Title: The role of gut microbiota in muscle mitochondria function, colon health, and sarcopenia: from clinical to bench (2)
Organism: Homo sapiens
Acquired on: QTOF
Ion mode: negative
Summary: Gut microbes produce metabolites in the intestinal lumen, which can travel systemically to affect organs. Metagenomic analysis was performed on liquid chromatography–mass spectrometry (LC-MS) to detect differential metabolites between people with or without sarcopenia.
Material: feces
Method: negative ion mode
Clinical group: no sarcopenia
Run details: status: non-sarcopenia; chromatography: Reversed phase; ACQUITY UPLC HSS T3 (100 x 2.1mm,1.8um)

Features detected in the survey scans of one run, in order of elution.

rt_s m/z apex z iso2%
207 1036.992 3.0e2 - -
207 194.956 3.0e2 - -
207 230.139 7.3e2 - -
207 836.413 5.7e2 - -
207 103.920 5.6e2 - -
207 513.069 4.5e2 - -
207 344.114 4.4e2 - -
208 243.898 4.9e2 - -
208 173.082 4.5e2 - -
208 222.831 6.2e2 - -
208 170.884 5.6e2 - -
208 466.184 4.8e2 - -
208 393.893 3.3e2 - -
209 486.256 7.0e2 - -
209 247.118 5.3e2 - -
209 438.101 4.4e2 - -
209 275.023 4.2e2 - -
209 375.108 9.1e2 - -
209 145.862 3.9e2 - -
209 411.083 3.6e2 - -
209 501.139 2.8e2 - -
210 173.013 2.8e2 - -
210 244.065 5.0e2 - -
210 203.832 4.5e2 - -
210 119.037 4.1e2 - -
211 295.118 1.0e3 - -
211 269.951 6.7e2 - -
211 363.945 3.2e2 - -
211 369.887 2.8e2 - -
211 275.104 9.1e2 - -
211 232.059 6.7e2 - -
211 201.889 5.4e2 - -
212 190.051 1.3e3 - -
212 146.062 6.7e2 - -
212 127.077 3.2e2 - -
212 171.066 3.0e2 - -
212 1036.992 2.8e2 - -
212 189.858 3.9e2 - -
212 166.866 3.5e2 - -
213 239.093 6.1e2 - -
